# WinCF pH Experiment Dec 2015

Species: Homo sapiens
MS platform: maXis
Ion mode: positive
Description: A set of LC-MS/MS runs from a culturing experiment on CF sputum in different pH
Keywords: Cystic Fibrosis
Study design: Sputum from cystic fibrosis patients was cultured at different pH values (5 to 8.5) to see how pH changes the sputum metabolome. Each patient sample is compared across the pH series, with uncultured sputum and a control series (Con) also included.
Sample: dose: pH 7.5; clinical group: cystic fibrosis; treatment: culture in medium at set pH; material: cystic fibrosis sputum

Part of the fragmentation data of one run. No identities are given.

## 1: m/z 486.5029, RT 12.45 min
[133.087]=15 | [163.938]=11 | [183.147]=16 | [226.077]=13 | [241.211]=16 | [242.243]=17 | [256.288]=11 | [269.243]=15 | [322.348]=10 | [337.159]=10 | [429.280]=11 | [441.258]=11 | [484.489]=15 | [486.503]=100

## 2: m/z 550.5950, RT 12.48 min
[252.265]=28 | [254.283]=35 | [257.268]=27 | [264.266]=100 | [268.297]=35 | [270.318]=34 | [282.314]=50 | [284.291]=30 | [296.323]=24 | [492.550]=55 | [493.553]=39 | [494.561]=32 | [506.566]=31 | [548.588]=37

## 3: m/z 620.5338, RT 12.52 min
[109.067]=20 | [125.089]=20 | [205.106]=19 | [264.267]=75 | [286.304]=19 | [313.265]=20 | [368.259]=19 | [510.564]=20 | [526.550]=19 | [604.575]=19 | [617.504]=19 | [617.594]=45 | [618.596]=83 | [620.530]=100

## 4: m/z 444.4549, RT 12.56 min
[124.090]=16 | [124.123]=12 | [132.096]=13 | [133.087]=11 | [135.115]=12 | [144.174]=13 | [180.082]=10 | [251.194]=12 | [258.273]=10 | [270.287]=15 | [411.247]=11 | [427.251]=13 | [442.397]=12 | [444.455]=100

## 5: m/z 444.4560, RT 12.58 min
[118.090]=9 | [121.103]=8 | [147.075]=8 | [152.076]=9 | [175.144]=7 | [285.259]=8 | [306.146]=7 | [333.180]=8 | [338.148]=9 | [354.166]=8 | [401.334]=7 | [406.328]=8 | [442.319]=8 | [444.455]=100

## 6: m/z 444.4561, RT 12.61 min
[125.082]=10 | [151.121]=8 | [207.146]=10 | [223.140]=8 | [229.197]=12 | [258.273]=10 | [288.883]=10 | [311.154]=10 | [379.203]=10 | [400.928]=10 | [401.299]=9 | [442.327]=11 | [442.409]=9 | [444.454]=100

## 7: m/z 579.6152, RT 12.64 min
[254.281]=69 | [259.133]=26 | [266.273]=19 | [269.305]=25 | [282.313]=51 | [295.892]=20 | [296.331]=22 | [311.284]=19 | [407.270]=21 | [492.551]=34 | [520.582]=100 | [521.579]=33 | [577.554]=38 | [577.619]=19

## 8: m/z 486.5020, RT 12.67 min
[109.102]=9 | [135.115]=9 | [136.113]=10 | [149.135]=13 | [154.092]=10 | [162.992]=11 | [163.084]=10 | [179.139]=9 | [213.006]=11 | [249.125]=9 | [260.161]=10 | [451.314]=11 | [465.504]=10 | [486.503]=100

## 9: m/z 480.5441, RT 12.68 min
[124.085]=20 | [132.102]=11 | [166.131]=11 | [176.150]=11 | [198.216]=11 | [212.979]=10 | [254.285]=15 | [255.230]=11 | [258.280]=11 | [282.279]=13 | [298.306]=11 | [299.199]=11 | [478.488]=12 | [480.548]=100

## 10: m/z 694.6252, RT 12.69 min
[164.011]=17 | [173.082]=21 | [197.034]=24 | [203.176]=19 | [226.955]=21 | [292.294]=21 | [307.310]=20 | [331.276]=19 | [349.421]=17 | [387.334]=18 | [494.557]=25 | [550.508]=21 | [690.780]=20 | [694.624]=100

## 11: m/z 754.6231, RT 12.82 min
[181.049]=9 | [184.072]=24 | [185.076]=5 | [207.064]=5 | [209.083]=8 | [235.056]=7 | [253.069]=100 | [253.110]=5 | [254.072]=8 | [271.081]=20 | [272.082]=4 | [361.273]=7 | [383.205]=5 | [466.503]=4

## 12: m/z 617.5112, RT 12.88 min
[250.159]=14 | [264.265]=27 | [265.259]=14 | [266.270]=17 | [283.295]=15 | [307.270]=14 | [311.143]=17 | [460.816]=21 | [494.571]=25 | [513.309]=15 | [516.882]=15 | [597.590]=15 | [615.635]=23 | [617.511]=100

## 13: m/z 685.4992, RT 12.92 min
[193.090]=14 | [217.184]=12 | [297.220]=14 | [316.284]=13 | [327.227]=15 | [358.256]=13 | [386.371]=13 | [401.271]=15 | [473.478]=14 | [617.508]=100 | [618.518]=42 | [619.522]=18 | [657.348]=13 | [670.240]=18

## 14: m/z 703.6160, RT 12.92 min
[155.128]=14 | [184.071]=100 | [205.105]=14 | [243.237]=16 | [282.272]=14 | [311.263]=14 | [399.334]=16 | [416.270]=14 | [466.217]=14 | [643.590]=16 | [644.604]=15 | [700.627]=31 | [701.600]=25 | [703.623]=35

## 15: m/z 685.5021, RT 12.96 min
[137.054]=12 | [137.133]=13 | [159.135]=12 | [177.168]=17 | [180.061]=12 | [243.148]=18 | [313.280]=13 | [327.221]=17 | [444.438]=12 | [542.558]=13 | [617.510]=100 | [618.520]=34 | [619.521]=24 | [627.592]=13

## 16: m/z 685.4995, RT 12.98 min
[183.212]=13 | [211.206]=11 | [236.159]=12 | [268.223]=13 | [311.291]=11 | [319.222]=12 | [322.274]=16 | [358.255]=12 | [364.165]=13 | [617.514]=100 | [618.516]=31 | [628.558]=12 | [682.716]=12 | [683.620]=12

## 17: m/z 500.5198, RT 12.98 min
[169.001]=13 | [226.257]=18 | [245.272]=14 | [254.287]=14 | [255.284]=27 | [258.285]=17 | [259.284]=24 | [269.305]=14 | [287.321]=14 | [375.292]=15 | [479.538]=24 | [497.555]=64 | [498.553]=51 | [500.517]=100

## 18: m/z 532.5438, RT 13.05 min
[124.084]=24 | [135.028]=17 | [160.062]=16 | [165.113]=26 | [199.078]=14 | [268.298]=17 | [278.179]=13 | [286.311]=14 | [518.393]=14 | [529.542]=19 | [530.404]=18 | [530.478]=20 | [530.544]=17 | [532.544]=100

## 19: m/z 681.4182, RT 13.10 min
[123.117]=10 | [133.103]=10 | [237.140]=11 | [264.267]=11 | [325.070]=16 | [381.135]=22 | [382.141]=17 | [383.140]=17 | [401.206]=10 | [403.072]=11 | [551.338]=11 | [611.564]=11 | [679.597]=15 | [681.422]=100

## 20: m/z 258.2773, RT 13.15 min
[130.062]=9 | [134.064]=6 | [146.060]=15 | [147.066]=18 | [149.080]=7 | [158.069]=9 | [172.082]=6 | [173.085]=12 | [174.058]=6 | [175.061]=100 | [176.066]=12 | [188.068]=20 | [202.107]=6 | [240.125]=6

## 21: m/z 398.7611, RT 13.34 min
[141.043]=12 | [184.070]=26 | [255.132]=11 | [255.998]=13 | [312.020]=11 | [313.202]=35 | [317.179]=13 | [319.191]=50 | [320.195]=25 | [321.206]=21 | [331.215]=17 | [337.204]=100 | [338.209]=26 | [339.216]=26

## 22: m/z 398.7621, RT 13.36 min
[163.017]=21 | [184.071]=28 | [256.001]=18 | [264.267]=23 | [265.270]=16 | [313.204]=25 | [319.194]=59 | [320.194]=21 | [321.211]=16 | [331.215]=21 | [337.204]=100 | [338.201]=26 | [339.215]=31 | [355.217]=22

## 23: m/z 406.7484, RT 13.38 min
[124.997]=29 | [163.013]=26 | [184.072]=35 | [214.912]=25 | [255.994]=26 | [264.266]=31 | [295.188]=42 | [313.202]=26 | [331.214]=32 | [333.171]=30 | [335.168]=100 | [336.172]=38 | [337.173]=74 | [402.208]=29

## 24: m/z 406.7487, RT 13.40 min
[184.073]=80 | [185.076]=25 | [256.000]=31 | [264.266]=60 | [319.194]=27 | [331.210]=33 | [333.156]=26 | [335.163]=100 | [336.164]=48 | [337.176]=26 | [339.235]=26 | [341.236]=27 | [347.191]=29 | [351.159]=29

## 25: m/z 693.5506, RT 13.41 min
[106.110]=11 | [111.119]=13 | [155.076]=11 | [204.076]=11 | [225.223]=13 | [254.044]=13 | [365.915]=13 | [366.794]=15 | [482.684]=14 | [550.515]=60 | [551.523]=30 | [552.532]=100 | [553.547]=16 | [590.728]=12

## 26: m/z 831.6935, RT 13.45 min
[131.120]=10 | [184.071]=100 | [185.074]=16 | [264.156]=10 | [264.269]=11 | [265.255]=10 | [330.945]=9 | [356.211]=9 | [373.107]=9 | [626.431]=10 | [649.643]=9 | [690.733]=10 | [764.852]=9 | [813.708]=11

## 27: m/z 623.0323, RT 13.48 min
[95.087]=40 | [153.188]=44 | [169.096]=40 | [173.017]=37 | [334.972]=51 | [340.224]=34 | [346.860]=44 | [413.969]=34 | [437.016]=40 | [468.925]=36 | [474.759]=35 | [478.000]=76 | [540.008]=100 | [623.025]=56

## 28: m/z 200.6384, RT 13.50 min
[97.990]=13 | [113.964]=23 | [115.980]=100 | [118.923]=14 | [125.944]=13 | [131.972]=34 | [133.987]=17 | [134.940]=14 | [141.966]=13 | [143.993]=19 | [152.947]=13 | [164.103]=12 | [176.988]=16 | [185.046]=13

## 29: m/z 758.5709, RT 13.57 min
[129.052]=12 | [184.071]=100 | [184.105]=12 | [186.069]=12 | [188.999]=12 | [337.136]=14 | [342.943]=13 | [349.898]=14 | [563.933]=14 | [598.498]=11 | [622.075]=13 | [622.308]=13 | [639.479]=11 | [651.043]=12
